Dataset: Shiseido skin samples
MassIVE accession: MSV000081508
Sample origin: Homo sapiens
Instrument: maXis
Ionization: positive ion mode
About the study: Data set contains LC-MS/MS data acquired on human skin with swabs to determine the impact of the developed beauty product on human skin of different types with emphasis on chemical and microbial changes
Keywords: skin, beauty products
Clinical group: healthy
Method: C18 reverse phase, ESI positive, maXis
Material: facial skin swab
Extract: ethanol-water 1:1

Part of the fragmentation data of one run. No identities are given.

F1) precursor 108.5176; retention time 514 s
84.945 | 24
100.509 | 100

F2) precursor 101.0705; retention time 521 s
83.089 | 11
101.072 | 100

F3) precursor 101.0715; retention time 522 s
101.071 | 100

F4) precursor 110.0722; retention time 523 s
98.960 | 30
110.069 | 100

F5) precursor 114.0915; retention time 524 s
86.059 | 21
114.091 | 100

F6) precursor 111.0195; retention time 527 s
100.013 | 100

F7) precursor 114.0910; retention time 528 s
99.509 | 3
114.092 | 100

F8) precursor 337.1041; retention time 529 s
89.058 | 45
173.964 | 71
307.873 | 100
318.099 | 61
335.279 | 34

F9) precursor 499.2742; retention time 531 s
158.961 | 18
171.023 | 4
184.891 | 11
203.096 | 13
268.299 | 9
283.704 | 11
285.819 | 27
478.956 | 17
479.314 | 12
479.395 | 11
496.586 | 23
497.370 | 8
499.270 | 100

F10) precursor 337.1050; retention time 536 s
211.090 | 21
237.078 | 13
257.073 | 12
292.189 | 17
308.149 | 20
337.102 | 100

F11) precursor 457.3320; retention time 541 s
221.171 | 18
223.077 | 16
229.102 | 19
288.882 | 16
357.153 | 17
441.333 | 15
455.330 | 15
455.409 | 15
457.331 | 100

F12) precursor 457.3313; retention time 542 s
81.070 | 100
103.073 | 61
190.901 | 71
195.049 | 66
209.913 | 68
329.228 | 98
387.262 | 84
389.245 | 61
413.247 | 56
441.168 | 48
453.013 | 26

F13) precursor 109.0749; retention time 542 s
108.516 | 8
109.076 | 100

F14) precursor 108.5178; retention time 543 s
99.512 | 100
108.518 | 96

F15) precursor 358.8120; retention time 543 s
163.076 | 50
190.901 | 100
208.909 | 39
277.207 | 39
280.132 | 19
323.259 | 29
357.185 | 64

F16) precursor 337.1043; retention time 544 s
151.098 | 12
231.055 | 12
296.328 | 15
318.960 | 5
319.304 | 9
321.323 | 12
335.174 | 12
335.286 | 13
337.105 | 100

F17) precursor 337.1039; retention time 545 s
97.010 | 37
151.094 | 59
195.031 | 24
256.252 | 27
263.159 | 27
268.959 | 84
269.177 | 42
278.144 | 70
319.302 | 58
335.176 | 49
335.237 | 100
335.281 | 39

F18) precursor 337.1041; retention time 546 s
157.095 | 14
169.045 | 10
181.081 | 8
227.141 | 10
245.026 | 16
296.331 | 12
303.304 | 9
335.296 | 14
337.105 | 100

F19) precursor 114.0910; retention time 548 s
111.518 | 13
114.091 | 100

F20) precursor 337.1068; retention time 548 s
111.084 | 14
138.055 | 5
151.102 | 6
184.867 | 9
240.132 | 5
319.281 | 14
335.171 | 11
337.107 | 100

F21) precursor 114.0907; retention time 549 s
113.073 | 11
114.090 | 100
114.128 | 23
114.145 | 7

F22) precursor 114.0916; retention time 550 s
114.055 | 9
114.068 | 10
114.091 | 100

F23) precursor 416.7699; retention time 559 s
80.949 | 100
132.987 | 32
190.910 | 28
224.948 | 73
233.081 | 33
255.904 | 39
272.264 | 5
273.026 | 25
286.030 | 5
311.216 | 32

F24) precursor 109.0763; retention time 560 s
109.076 | 100

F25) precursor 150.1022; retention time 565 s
83.047 | 99
104.049 | 83
107.072 | 100
150.105 | 71

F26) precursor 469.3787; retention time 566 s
84.065 | 26
115.110 | 24
158.970 | 52
224.819 | 4
250.079 | 24
274.864 | 19
284.809 | 16
287.175 | 11
415.395 | 15
463.260 | 17
467.263 | 11
469.374 | 100

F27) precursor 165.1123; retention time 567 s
124.086 | 9
145.963 | 41
147.093 | 27
148.084 | 47
165.110 | 100

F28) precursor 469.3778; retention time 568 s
136.117 | 6
143.107 | 6
185.152 | 6
217.169 | 4
243.058 | 8
261.087 | 8
284.813 | 5
287.169 | 8
305.228 | 5
307.246 | 7
347.904 | 4
361.296 | 5
452.454 | 8
469.379 | 100

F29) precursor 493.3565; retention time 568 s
158.967 | 16
176.978 | 21
190.903 | 21
205.090 | 26
212.042 | 13
233.800 | 13
242.294 | 21
267.119 | 18
329.105 | 13
338.120 | 16
470.073 | 14
472.791 | 14
477.828 | 12
493.359 | 100

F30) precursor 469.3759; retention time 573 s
104.969 | 6
156.987 | 6
286.829 | 3
287.171 | 11
298.128 | 5
302.887 | 4
321.192 | 4
328.917 | 3
330.835 | 5
330.926 | 4
351.201 | 5
406.818 | 4
467.281 | 5
469.375 | 100

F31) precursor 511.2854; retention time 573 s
142.939 | 100
144.931 | 24
152.977 | 18
160.951 | 20
170.030 | 17
178.853 | 22
216.925 | 19
226.952 | 19
306.168 | 18
380.780 | 25
469.382 | 59
471.020 | 22
489.954 | 22
492.743 | 25

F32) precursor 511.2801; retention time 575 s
80.947 | 19
104.975 | 14
142.939 | 100
144.939 | 8
158.964 | 8
176.068 | 11
342.769 | 10
446.812 | 9
447.801 | 2
466.789 | 13
469.388 | 28
489.800 | 5
511.279 | 29

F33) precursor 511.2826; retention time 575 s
142.938 | 100
160.953 | 16
167.050 | 4
168.107 | 5
191.901 | 4
216.919 | 8
241.145 | 6
308.802 | 4
342.760 | 6
345.101 | 5
447.778 | 5
465.312 | 4
469.377 | 14
511.279 | 12

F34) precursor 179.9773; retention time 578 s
103.067 | 59
132.969 | 100
161.964 | 76

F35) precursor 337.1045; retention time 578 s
82.944 | 6
191.902 | 8
213.007 | 7
267.150 | 5
303.332 | 1
306.878 | 4
319.202 | 5
335.199 | 7
335.232 | 7
337.102 | 100

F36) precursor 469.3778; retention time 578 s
216.924 | 7
243.095 | 8
282.073 | 10
287.175 | 2
317.015 | 9
451.366 | 7
469.375 | 100

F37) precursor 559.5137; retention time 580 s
109.078 | 16
190.904 | 5
256.006 | 10
299.060 | 7
317.216 | 12
335.974 | 5
338.891 | 9
429.279 | 7
498.923 | 10
512.949 | 5
552.337 | 4
557.394 | 6
559.518 | 100

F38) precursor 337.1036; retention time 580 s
133.085 | 27
190.900 | 15
279.164 | 4
302.174 | 10
335.170 | 25
335.213 | 28
337.104 | 100

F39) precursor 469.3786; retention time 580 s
82.943 | 20
162.913 | 20
190.897 | 12
219.068 | 14
233.180 | 15
283.178 | 8
293.084 | 12
298.866 | 15
300.117 | 10
303.895 | 18
425.957 | 13
441.107 | 14
467.323 | 16
469.378 | 100

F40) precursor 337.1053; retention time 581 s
90.977 | 12
203.068 | 10
266.085 | 9
321.308 | 11
335.175 | 13
335.225 | 6
337.102 | 100

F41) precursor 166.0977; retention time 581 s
123.092 | 13
124.094 | 4
125.078 | 16
166.095 | 100

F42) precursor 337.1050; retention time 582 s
135.000 | 16
158.961 | 18
171.100 | 16
211.093 | 13
268.056 | 12
335.219 | 12
337.101 | 100

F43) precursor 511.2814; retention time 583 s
142.939 | 100
160.951 | 26
160.970 | 18
254.251 | 20
255.248 | 20
271.275 | 39
282.280 | 54
283.280 | 17
286.900 | 19
299.318 | 22
448.323 | 23
465.806 | 34
509.412 | 18
509.516 | 89

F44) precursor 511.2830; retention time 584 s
80.945 | 22
118.969 | 25
142.939 | 100
160.949 | 20
195.007 | 25
216.922 | 20
267.852 | 25
282.290 | 28
299.308 | 19
341.210 | 20
360.964 | 22
369.931 | 20
373.111 | 16
509.508 | 17

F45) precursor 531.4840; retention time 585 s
85.100 | 32
142.936 | 100
142.963 | 46
181.076 | 34
294.939 | 31
354.197 | 31
361.997 | 33
366.160 | 37
487.382 | 51
489.070 | 40
511.286 | 27
512.282 | 26
513.274 | 71
529.391 | 37

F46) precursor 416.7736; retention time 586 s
80.947 | 100
190.903 | 36
203.073 | 47
231.058 | 30
249.857 | 35
266.870 | 38
280.156 | 19
280.822 | 22
303.777 | 16
376.962 | 31
414.053 | 35
415.231 | 17

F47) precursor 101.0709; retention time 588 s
101.071 | 100
101.094 | 20

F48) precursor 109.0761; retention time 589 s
96.948 | 4
109.075 | 100

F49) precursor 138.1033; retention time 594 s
118.951 | 22
138.103 | 100

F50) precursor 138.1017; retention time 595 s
95.060 | 22
138.102 | 100

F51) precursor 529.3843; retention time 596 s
142.941 | 64
158.965 | 41
190.904 | 30
190.965 | 31
191.904 | 71
226.952 | 100
284.804 | 38
291.141 | 36
294.950 | 46
299.876 | 35
340.840 | 55
359.129 | 31
379.052 | 36
460.328 | 30

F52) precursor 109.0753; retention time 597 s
108.080 | 21
109.075 | 100

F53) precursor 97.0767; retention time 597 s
97.038 | 9
97.075 | 100
97.106 | 5
97.542 | 3

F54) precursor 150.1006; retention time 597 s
93.064 | 4
95.061 | 10
109.079 | 17
118.970 | 10
133.077 | 20
134.070 | 11
136.081 | 11
150.102 | 100

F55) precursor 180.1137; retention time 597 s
94.064 | 89
109.087 | 100
114.951 | 59
124.077 | 73
139.093 | 89

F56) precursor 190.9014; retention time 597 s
95.058 | 36
111.090 | 65
133.083 | 71
136.087 | 42
149.106 | 41
150.089 | 77
151.125 | 100
154.966 | 57
167.947 | 66
172.971 | 47
173.100 | 71
174.088 | 81
175.115 | 13

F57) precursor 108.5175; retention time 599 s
77.998 | 59
87.004 | 34
88.022 | 43
89.953 | 39
90.948 | 100
97.009 | 29
97.935 | 37
98.012 | 38
104.017 | 34

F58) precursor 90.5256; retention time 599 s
79.019 | 8
80.019 | 9
88.023 | 100
